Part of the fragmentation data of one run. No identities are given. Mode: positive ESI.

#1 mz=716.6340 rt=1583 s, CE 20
(57.0343,8)
(59.0501,85)
(87.0448,12)
(89.0604,16)
(99.0808,7)
(101.0602,100)
(103.0756,7)
(115.0757,14)
(117.0913,55)
(124.0812,7)
(133.0860,25)
(153.1016,7)
(157.1219,6)
(159.1010,9)
(175.1332,27)
(177.1117,10)
(233.1749,17)
(575.5032,8)

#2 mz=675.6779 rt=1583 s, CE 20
(57.0345,16)
(59.0500,100)
(87.0446,6)
(99.0808,8)
(101.0968,8)
(108.0862,12)
(115.0758,20)
(115.0867,22)
(117.0914,66)
(118.0949,6)
(133.0865,5)
(137.1062,5)
(175.1331,32)
(176.1366,8)
(233.1744,25)
(291.2172,4)
(379.3319,31)
(397.3422,11)

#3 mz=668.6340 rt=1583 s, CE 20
(57.0345,9)
(59.0501,56)
(71.0858,100)
(87.0447,11)
(99.0813,7)
(115.0757,11)
(117.0914,35)
(133.0861,7)
(175.1331,14)
(199.1328,31)
(215.1285,11)
(227.2007,6)
(233.1752,15)
(279.1569,7)
(311.2936,8)
(369.3003,10)
(383.3196,7)
(409.3317,7)

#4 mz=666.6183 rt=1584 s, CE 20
(57.0344,10)
(59.0500,100)
(60.0534,9)
(87.0448,8)
(101.0965,8)
(115.0759,10)
(117.0913,68)
(118.0945,9)
(175.1332,33)
(176.1363,8)
(233.1735,17)
(497.2717,15)
(498.2747,10)
(553.3330,21)
(554.3375,42)
(609.3976,13)
(610.4012,42)
(631.5652,12)

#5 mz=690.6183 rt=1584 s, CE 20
(57.0345,19)
(59.0500,100)
(73.0293,10)
(87.0447,13)
(89.0605,9)
(108.0860,10)
(115.0758,21)
(117.0913,64)
(129.1023,44)
(133.0859,9)
(171.1381,22)
(175.1330,39)
(233.1741,31)
(291.2166,9)
(393.3479,48)
(394.3503,52)
(411.3556,23)
(412.3604,25)

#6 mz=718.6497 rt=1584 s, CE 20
(57.0344,19)
(59.0500,100)
(87.0446,10)
(99.0810,11)
(101.0964,10)
(108.0859,12)
(115.0759,17)
(117.0913,47)
(157.1224,8)
(159.1376,5)
(166.1282,6)
(175.1327,29)
(184.0737,6)
(195.1477,5)
(204.1535,5)
(233.1746,27)
(291.2171,8)
(577.5181,14)

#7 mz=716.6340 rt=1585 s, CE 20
(57.0344,8)
(59.0501,62)
(73.0293,9)
(87.0446,9)
(89.0603,16)
(99.0812,7)
(101.0602,100)
(103.0755,5)
(115.0760,12)
(117.0913,43)
(124.0813,6)
(133.0863,20)
(175.1325,23)
(177.1127,11)
(233.1750,17)
(360.3238,5)
(473.5717,5)
(575.5032,14)

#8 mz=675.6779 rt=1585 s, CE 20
(57.0345,16)
(59.0501,100)
(60.0533,8)
(87.0447,9)
(99.0807,7)
(101.0962,7)
(115.0756,20)
(115.0871,23)
(117.0913,79)
(118.0948,10)
(157.1225,6)
(175.1328,41)
(176.1364,8)
(233.1747,22)
(291.2168,6)
(379.3320,37)
(393.3469,5)
(397.3448,10)

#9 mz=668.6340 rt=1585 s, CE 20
(57.0344,25)
(59.0501,100)
(87.0447,21)
(99.0809,16)
(115.0756,28)
(117.0912,62)
(175.1333,33)
(199.1329,77)
(215.1282,14)
(233.1746,28)
(240.1876,11)
(289.3129,11)
(369.3012,17)
(564.6505,12)

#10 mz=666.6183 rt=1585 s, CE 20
(57.0344,10)
(59.0500,100)
(71.0863,59)
(71.0893,9)
(87.0446,11)
(115.0758,14)
(117.0912,68)
(175.1330,37)
(176.1362,9)
(233.1751,25)
(367.2849,12)
(497.2711,11)
(498.2744,11)
(553.3375,24)
(554.3375,43)
(609.3936,9)
(610.4016,37)
(631.5632,10)

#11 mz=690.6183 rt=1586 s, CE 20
(57.0346,19)
(59.0500,100)
(73.0294,14)
(87.0448,22)
(89.0606,13)
(108.0863,13)
(115.0755,19)
(117.0914,69)
(129.1024,51)
(133.0862,18)
(171.1382,24)
(175.1323,38)
(233.1743,27)
(393.3480,53)
(394.3508,80)
(407.3002,10)
(411.3581,25)
(412.3632,32)

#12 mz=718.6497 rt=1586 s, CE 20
(57.0344,22)
(59.0501,100)
(87.0446,12)
(99.0809,12)
(101.0966,15)
(108.0861,11)
(115.0757,21)
(117.0913,51)
(118.0945,4)
(137.1070,4)
(157.1223,7)
(166.1275,7)
(175.1330,33)
(184.0731,6)
(233.1744,19)
(291.2168,10)
(407.2998,5)
(577.5198,18)

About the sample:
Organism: Homo sapiens
Mass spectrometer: Thermo Q Exactive Plus Orbitrap
Material: adipose tissue
Clinical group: obese
Run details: depot location: Subcutaneous
Data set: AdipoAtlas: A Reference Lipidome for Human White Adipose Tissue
